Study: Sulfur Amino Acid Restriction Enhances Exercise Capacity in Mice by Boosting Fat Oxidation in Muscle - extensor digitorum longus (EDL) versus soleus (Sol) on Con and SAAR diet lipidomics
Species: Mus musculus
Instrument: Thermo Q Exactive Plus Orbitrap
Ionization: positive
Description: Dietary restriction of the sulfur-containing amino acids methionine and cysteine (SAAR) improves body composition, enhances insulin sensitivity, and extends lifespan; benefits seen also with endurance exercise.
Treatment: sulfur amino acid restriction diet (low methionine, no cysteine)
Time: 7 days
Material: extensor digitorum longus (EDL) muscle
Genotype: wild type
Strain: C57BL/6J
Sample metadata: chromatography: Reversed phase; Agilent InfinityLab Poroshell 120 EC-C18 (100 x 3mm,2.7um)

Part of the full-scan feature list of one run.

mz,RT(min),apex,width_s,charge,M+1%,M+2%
336.311,7.95,3.0e4,10,-,-,-
646.552,7.97,1.7e5,13,1,42,-
573.463,7.97,1.5e5,12,1,41,-
612.468,7.97,1.3e5,12,1,31,-
660.567,7.97,1.0e5,12,1,40,-
647.298,7.97,8.7e4,10,1,44,-
672.567,7.97,7.9e4,10,1,52,-
724.421,7.97,6.6e4,9,-,-,-
259.169,7.97,5.7e4,48,-,-,-
690.578,7.97,4.1e4,6,-,-,-
482.420,7.97,3.7e4,7,-,-,-
400.323,8.00,2.6e5,12,1,30,-
678.254,8.00,2.1e5,10,1,38,-
555.452,8.00,1.4e5,13,1,47,-
271.227,8.00,1.1e5,41,-,-,-
291.253,8.00,1.0e5,10,-,-,-
418.331,8.00,9.2e4,12,-,-,-
517.437,8.00,9.0e4,10,-,-,-
368.316,8.00,8.1e4,94,-,-,-
279.159,8.00,7.7e4,31,-,-,-
496.436,8.00,7.1e4,13,-,-,-
878.641,8.00,5.9e4,28,-,-,-
285.206,8.00,4.7e4,15,-,-,-
542.322,8.00,4.6e4,12,-,-,-
468.404,8.00,4.1e4,18,-,-,-
463.389,8.00,3.6e4,7,-,-,-
425.289,8.00,3.6e4,10,-,-,-
441.405,8.00,3.0e4,10,-,-,-
568.340,8.02,2.7e5,10,1,31,-
404.352,8.02,1.9e5,9,1,29,-
269.226,8.02,1.4e5,9,-,-,-
636.479,8.02,1.2e5,10,2,54,-
544.340,8.02,1.1e5,13,1,31,-
491.421,8.02,8.4e4,10,1,34,-
619.439,8.02,6.4e4,9,-,-,-
442.389,8.02,5.1e4,25,-,-,-
378.264,8.02,5.0e4,12,-,-,-
438.342,8.02,4.7e4,7,-,-,-
428.373,8.02,4.2e4,16,-,-,-
494.290,8.02,4.1e4,15,-,-,-
257.211,8.02,3.7e4,6,-,-,-
341.268,8.02,3.6e4,12,-,-,-
533.885,8.05,2.7e5,6,-,-,-
594.973,8.05,1.6e5,6,-,-,-
579.272,8.05,1.5e5,12,1,43,-
422.324,8.05,1.3e5,10,-,-,-
397.331,8.05,9.7e4,12,-,-,-
594.944,8.05,6.8e4,13,-,-,-
470.420,8.05,6.1e4,28,-,-,-
692.494,8.05,6.1e4,12,-,-,-
505.436,8.05,4.9e4,7,-,-,-
308.295,8.05,3.5e4,10,-,-,-
834.615,8.07,1.0e5,28,1,40,-
345.185,8.07,8.5e4,10,-,-,-
656.395,8.07,7.8e4,10,1,47,-
462.293,8.07,5.4e4,12,-,-,-
341.208,8.07,4.6e4,7,-,-,-
356.279,8.07,4.2e4,7,-,-,-
602.348,8.07,4.1e4,9,-,-,-
628.463,8.07,3.9e4,28,-,-,-
420.259,8.07,3.1e4,15,-,-,-
438.227,8.10,2.6e5,12,1,32,-
258.243,8.10,2.5e5,12,1,20,-
443.183,8.10,2.2e5,10,1,24,-
520.306,8.10,1.3e5,13,1,47,-
421.201,8.10,1.2e5,12,-,-,-
363.220,8.10,1.1e5,10,-,-,-
357.347,8.10,6.6e4,7,-,-,-
648.468,8.10,5.7e4,16,-,-,-
534.379,8.10,5.6e4,15,-,-,-
480.323,8.10,4.7e4,10,-,-,-
934.529,8.10,3.7e4,19,-,-,-
348.290,8.10,3.2e4,24,-,-,-
384.310,8.10,2.9e4,7,-,-,-
790.589,8.12,2.1e5,31,1,34,-
670.510,8.12,1.8e5,10,1,34,-
253.216,8.12,1.6e5,41,-,-,-
314.269,8.12,1.0e5,34,-,-,-
665.500,8.12,8.1e4,10,2,75,-
450.358,8.12,7.2e4,16,-,-,-
255.211,8.12,7.0e4,12,-,-,-
415.303,8.12,5.2e4,10,-,-,-
456.405,8.12,3.8e4,22,-,-,-
428.300,8.12,3.7e4,19,-,-,-
478.302,8.12,3.3e4,13,-,-,-
454.389,8.12,3.1e4,10,-,-,-
296.230,8.12,2.7e4,10,-,-,-
526.293,8.15,1.9e5,9,1,29,-
707.355,8.15,1.4e5,9,1,43,-
485.338,8.15,1.4e5,9,-,-,-
393.321,8.15,8.1e4,10,-,-,-
297.279,8.15,6.4e4,13,-,-,-
346.331,8.15,5.2e4,10,-,-,-
584.452,8.15,4.3e4,9,-,-,-
341.175,8.15,3.5e4,19,-,-,-
349.310,8.15,3.2e4,6,-,-,-
530.369,8.15,3.0e4,7,-,-,-
458.290,8.17,9.4e4,15,-,-,-
507.329,8.17,8.0e4,13,-,-,-
677.481,8.17,6.9e4,9,-,-,-
357.049,8.17,5.2e4,6,-,-,-
280.263,8.17,4.9e4,18,-,-,-
367.320,8.17,4.2e4,21,-,-,-
346.222,8.17,3.8e4,18,-,-,-
530.405,8.17,3.5e4,10,-,-,-
498.415,8.17,3.1e4,9,-,-,-
313.237,8.17,3.1e4,18,-,-,-
746.563,8.20,2.8e5,13,1,39,-
413.232,8.20,2.7e5,12,1,25,-
435.214,8.20,1.3e5,13,-,-,-
512.337,8.20,9.1e4,13,-,-,-
294.212,8.20,7.0e4,38,-,-,-
642.112,8.20,4.6e4,7,-,-,-
253.195,8.20,4.6e4,12,-,-,-
953.649,8.20,4.2e4,9,2,115,-
632.437,8.20,3.4e4,10,-,-,-
550.359,8.20,3.2e4,13,-,-,-
574.395,8.20,3.0e4,9,-,-,-
576.375,8.20,2.9e4,10,-,-,-
259.205,8.20,2.9e4,13,-,-,-
269.226,8.22,1.6e5,13,-,-,-
510.276,8.22,1.4e5,9,-,-,-
350.305,8.22,1.3e5,45,-,-,-
909.623,8.22,9.4e4,9,2,97,-
406.368,8.22,5.7e4,10,-,-,-
732.411,8.22,5.4e4,7,-,-,-
612.427,8.22,5.2e4,10,3,133,-
780.569,8.22,3.1e4,13,-,-,-
349.295,8.24,2.5e5,10,1,18,-
392.352,8.24,1.9e5,15,1,28,-
728.552,8.24,1.7e5,10,1,45,-
366.321,8.24,1.4e5,10,-,-,-
448.339,8.24,1.3e5,9,-,-,-
444.368,8.24,9.8e4,13,-,-,-
358.368,8.24,9.2e4,9,-,-,-
604.442,8.24,7.1e4,16,-,-,-
583.365,8.24,6.5e4,9,-,-,-
694.521,8.24,6.0e4,12,2,83,-
371.276,8.24,5.9e4,7,-,-,-
931.636,8.24,5.8e4,10,2,113,-
405.355,8.24,4.6e4,12,-,-,-
528.426,8.24,4.2e4,44,-,-,-
363.310,8.24,4.1e4,16,-,-,-
584.437,8.24,3.6e4,16,-,-,-
286.238,8.24,2.9e4,9,-,-,-
324.289,8.27,2.9e5,15,1,22,-
887.610,8.27,1.3e5,12,2,95,-
463.303,8.27,1.0e5,10,-,-,-
580.361,8.27,9.5e4,13,1,34,-
540.426,8.27,6.8e4,12,-,-,-
397.379,8.27,6.4e4,18,-,-,-
597.751,8.27,5.8e4,10,3,107,-
423.395,8.27,5.7e4,12,-,-,-
441.321,8.27,5.4e4,12,-,-,-
346.271,8.27,5.3e4,13,-,-,-
446.275,8.27,3.9e4,117,-,-,-
422.384,8.27,3.7e4,6,-,-,-
376.232,8.27,3.5e4,13,-,-,-
686.505,8.27,3.4e4,16,-,-,-
865.597,8.29,1.5e5,12,2,90,-
387.216,8.29,1.4e5,12,-,-,-
404.243,8.29,8.2e4,16,-,-,-
583.076,8.29,6.1e4,10,3,123,-
267.120,8.29,3.9e4,100,-,-,-
402.249,8.29,3.5e4,110,-,-,-
490.337,8.32,2.9e5,10,1,24,-
762.457,8.32,2.1e5,10,1,46,-
361.222,8.32,2.0e5,10,-,-,-
448.290,8.32,2.0e5,12,1,23,-
409.198,8.32,1.4e5,12,-,-,-
329.211,8.32,1.1e5,16,-,-,-
767.413,8.32,9.9e4,10,1,50,-
309.279,8.32,8.0e4,13,-,-,-
568.400,8.32,7.8e4,9,-,-,-
560.416,8.32,7.2e4,18,-,-,-
486.321,8.32,6.7e4,10,-,-,-
273.097,8.32,6.0e4,7,-,-,-
259.154,8.32,5.2e4,6,-,-,-
418.316,8.32,4.4e4,24,-,-,-
517.371,8.32,4.1e4,6,-,-,-
588.411,8.32,3.5e4,9,-,-,-
534.328,8.32,3.1e4,10,-,-,-
558.327,8.32,2.9e4,15,-,-,-
843.584,8.34,1.9e5,10,2,93,-
297.160,8.34,5.9e4,6,-,-,-
594.974,8.34,4.4e4,30,-,-,-
723.541,8.34,3.6e4,9,2,98,-
500.322,8.34,2.8e4,12,-,-,-
414.321,8.37,2.7e5,12,1,19,-
821.571,8.37,2.2e5,10,2,88,-
305.268,8.37,9.9e4,10,-,-,-
421.340,8.37,8.5e4,7,-,-,-
530.370,8.37,8.5e4,13,-,-,-
296.295,8.37,8.1e4,10,-,-,-
516.390,8.37,6.7e4,16,-,-,-
379.320,8.37,5.8e4,21,-,-,-
540.411,8.37,5.4e4,16,-,-,-
314.341,8.37,5.0e4,7,-,-,-
484.400,8.37,4.4e4,39,-,-,-
467.421,8.37,3.5e4,16,-,-,-
280.235,8.37,3.4e4,12,-,-,-
418.244,8.37,3.3e4,106,-,-,-
326.378,8.37,3.0e4,13,-,-,-
298.082,8.39,2.6e5,9,-,-,-
281.051,8.39,2.0e5,9,-,-,-
414.358,8.39,1.4e5,13,-,-,-
473.345,8.39,1.0e5,10,-,-,-
419.277,8.39,9.5e4,12,-,-,-
397.295,8.39,8.2e4,13,-,-,-
616.490,8.39,7.3e4,12,-,-,-
323.255,8.39,6.7e4,16,-,-,-
786.594,8.39,6.6e4,10,-,-,-
544.385,8.39,6.5e4,16,-,-,-
553.725,8.39,5.7e4,12,3,93,-
251.237,8.39,5.6e4,16,-,-,-
298.246,8.39,5.5e4,12,-,-,-
548.387,8.39,5.2e4,10,-,-,-
327.250,8.39,5.0e4,7,-,-,-
356.069,8.39,3.7e4,6,-,-,-
295.173,8.39,3.7e4,6,-,-,-
602.355,8.39,3.4e4,10,-,-,-
254.248,8.39,3.3e4,6,-,-,-
799.558,8.42,2.5e5,12,2,84,-
355.070,8.42,2.3e5,9,-,-,-
475.297,8.42,2.1e5,13,1,35,-
341.109,8.42,1.5e5,9,-,-,-
272.258,8.42,1.1e5,21,-,-,-
300.061,8.42,8.5e4,9,-,-,-
539.050,8.42,6.7e4,6,3,65,-
301.058,8.42,6.4e4,7,-,-,-
451.363,8.42,5.9e4,12,-,-,-
333.276,8.42,5.9e4,7,-,-,-
429.088,8.42,4.3e4,6,-,-,-
536.220,8.42,4.3e4,6,-,-,-
902.540,8.42,3.8e4,57,-,-,-
252.167,8.42,3.2e4,15,-,-,-
473.290,8.44,1.9e5,10,1,28,-
495.272,8.44,1.6e5,13,1,34,-
496.384,8.44,7.6e4,13,-,-,-
572.395,8.44,6.8e4,10,-,-,-
267.211,8.44,5.6e4,15,-,-,-
337.235,8.44,5.3e4,13,-,-,-
285.185,8.44,4.7e4,25,-,-,-
307.224,8.44,3.8e4,19,-,-,-
752.563,8.44,3.7e4,6,-,-,-
441.405,8.44,3.6e4,18,-,-,-
291.196,8.44,3.3e4,17,-,-,-
430.389,8.47,2.7e5,9,1,26,-
777.545,8.47,2.5e5,10,2,87,-
369.384,8.47,1.0e5,12,-,-,-
331.190,8.47,7.5e4,9,-,-,-
518.348,8.47,7.3e4,33,-,-,-
270.315,8.47,7.3e4,10,-,-,-
804.604,8.47,7.2e4,14,-,-,-
400.378,8.47,6.2e4,9,-,-,-
472.364,8.47,6.1e4,27,-,-,-
330.300,8.47,5.9e4,19,-,-,-
524.375,8.47,5.0e4,9,-,-,-
501.341,8.47,3.8e4,41,-,-,-
452.374,8.49,3.0e5,10,1,25,-
755.532,8.49,2.9e5,11,2,86,-
454.293,8.49,1.5e5,9,-,-,-
697.646,8.49,7.0e4,11,1,38,-
848.631,8.49,5.3e4,22,-,-,-
377.236,8.49,3.8e4,6,-,-,-
480.369,8.49,3.1e4,7,-,-,-
273.185,8.49,2.7e4,21,-,-,-
407.337,8.52,2.4e5,11,1,19,-
429.319,8.52,2.1e5,10,1,18,-
336.326,8.52,1.8e5,12,1,24,-
370.295,8.52,9.3e4,14,-,-,-
480.426,8.52,8.0e4,11,-,-,-
506.442,8.52,6.7e4,12,-,-,-
494.442,8.52,5.5e4,12,-,-,-
506.385,8.52,5.0e4,14,-,-,-
314.277,8.52,3.9e4,21,-,-,-
310.159,8.52,3.9e4,9,-,-,-
390.298,8.52,3.8e4,27,-,-,-
509.699,8.52,3.1e4,6,-,-,-
351.309,8.52,3.0e4,8,-,-,-
319.300,8.52,2.8e4,8,-,-,-
717.615,8.54,2.8e5,12,1,43,-
733.519,8.54,2.4e5,12,2,99,-
255.211,8.54,1.7e5,11,-,-,-
381.336,8.54,1.6e5,9,1,29,-
478.353,8.54,1.4e5,11,1,28,-
323.198,8.54,9.8e4,12,-,-,-
454.426,8.54,9.0e4,12,-,-,-
363.287,8.54,8.9e4,11,-,-,-
492.369,8.54,8.8e4,11,-,-,-
468.441,8.54,6.9e4,12,-,-,-
504.369,8.54,4.7e4,9,-,-,-
452.359,8.54,4.6e4,14,-,-,-
816.720,8.54,4.5e4,9,-,-,-
440.410,8.54,4.4e4,9,-,-,-
398.363,8.54,3.9e4,42,-,-,-
376.319,8.54,3.9e4,8,-,-,-
309.204,8.54,3.8e4,18,-,-,-
457.314,8.54,3.6e4,8,-,-,-
791.707,8.54,3.2e4,6,-,-,-
323.294,8.54,3.1e4,9,-,-,-
739.596,8.54,2.9e4,9,-,-,-
760.578,8.57,1.0e5,14,-,-,-
846.652,8.57,7.6e4,11,1,41,-
313.217,8.57,4.6e4,23,-,-,-
267.174,8.57,3.7e4,8,-,-,-
500.359,8.57,3.2e4,30,-,-,-
711.506,8.59,2.8e5,11,2,75,-
362.282,8.59,5.3e4,12,-,-,-
286.274,8.59,3.9e4,8,-,-,-
321.240,8.62,2.3e5,62,-,-,-
440.374,8.62,5.0e4,14,-,-,-
271.242,8.62,4.3e4,20,-,-,-
372.230,8.62,3.8e4,9,-,-,-
531.388,8.62,3.2e4,8,-,-,-
307.263,8.64,3.2e5,21,1,22,-
689.493,8.64,2.7e5,11,2,72,-
385.293,8.64,2.4e5,11,1,19,-
289.253,8.64,2.2e5,18,1,19,-
462.416,8.64,1.8e5,9,1,22,-
716.553,8.64,1.7e5,15,1,40,-
436.400,8.64,1.4e5,12,-,-,-
408.369,8.64,9.8e4,12,-,-,-
308.295,8.64,6.2e4,26,-,-,-
310.238,8.64,4.1e4,6,-,-,-
406.368,8.64,3.6e4,18,-,-,-
456.369,8.64,3.2e4,23,-,-,-
283.206,8.67,5.5e4,23,-,-,-
329.245,8.67,4.7e4,20,-,-,-
476.374,8.67,4.6e4,9,-,-,-
346.222,8.67,3.2e4,100,-,-,-
484.437,8.67,3.0e4,15,-,-,-
598.454,8.67,2.6e4,11,-,-,-
253.195,8.67,2.3e4,11,-,-,-
660.354,8.67,2.1e4,12,-,-,-
667.480,8.69,2.9e5,11,2,70,-
372.347,8.69,5.9e4,17,-,-,-
480.310,8.69,5.4e4,15,-,-,-
549.464,8.69,3.5e4,6,-,-,-
399.308,8.69,3.0e4,15,-,-,-
351.290,8.69,2.4e4,11,-,-,-
487.361,8.72,7.5e4,14,-,-,-
326.306,8.72,4.7e4,24,-,-,-
480.346,8.72,4.4e4,8,-,-,-
380.352,8.72,4.3e4,17,-,-,-
416.337,8.72,3.6e4,14,-,-,-
324.138,8.72,3.4e4,9,-,-,-
394.368,8.72,2.2e4,9,-,-,-
645.467,8.74,2.6e5,11,2,68,-
253.253,8.74,6.9e4,36,-,-,-
904.694,8.74,4.1e4,8,-,-,-
456.405,8.74,3.8e4,24,-,-,-
307.191,8.74,3.2e4,8,-,-,-
512.468,8.74,3.2e4,23,-,-,-
538.484,8.74,2.8e4,9,-,-,-
591.948,8.74,2.1e4,11,-,-,-
623.454,8.77,2.3e5,11,2,69,-
336.311,8.77,1.3e5,12,-,-,-
299.258,8.77,1.1e5,48,-,-,-
281.190,8.77,8.8e4,9,-,-,-
510.356,8.77,5.0e4,8,-,-,-
708.030,8.77,2.9e4,70,-,-,-
554.427,8.77,2.8e4,23,-,-,-
428.301,8.77,2.7e4,30,-,-,-
253.144,8.77,2.2e4,12,-,-,-
538.317,8.79,2.7e5,12,1,34,-
341.266,8.79,2.3e5,9,1,18,-
418.389,8.79,1.3e5,11,1,27,-
392.373,8.79,8.7e4,9,-,-,-
364.342,8.79,8.5e4,9,-,-,-
543.272,8.79,7.4e4,11,-,-,-
325.235,8.79,5.3e4,8,-,-,-
620.395,8.79,5.1e4,11,-,-,-
450.356,8.79,4.4e4,8,-,-,-
322.243,8.79,4.3e4,47,-,-,-
432.259,8.79,3.5e4,99,-,-,-
414.285,8.79,3.2e4,90,-,-,-
313.238,8.79,3.2e4,21,-,-,-
567.351,8.79,2.7e4,8,-,-,-
338.254,8.79,2.6e4,14,-,-,-
290.160,8.79,2.3e4,14,-,-,-
304.235,8.79,2.2e4,8,-,-,-
425.411,8.82,9.2e4,14,-,-,-
285.243,8.82,7.6e4,12,-,-,-
709.026,8.82,5.8e4,95,1,56,-
267.268,8.82,4.8e4,74,-,-,-
294.212,8.82,3.6e4,8,-,-,-
486.380,8.82,2.5e4,18,-,-,-
601.441,8.85,2.2e5,12,2,65,-
278.248,8.85,5.8e4,20,-,-,-
451.426,8.85,5.7e4,12,-,-,-
374.303,8.85,5.5e4,14,-,-,-
439.426,8.85,4.6e4,14,-,-,-
386.233,8.85,3.3e4,90,-,-,-
390.298,8.85,3.3e4,9,-,-,-
480.369,8.85,3.2e4,18,-,-,-
376.233,8.85,3.1e4,89,-,-,-
350.327,8.85,3.0e4,8,-,-,-
392.265,8.85,2.8e4,35,-,-,-
430.317,8.85,2.7e4,18,-,-,-
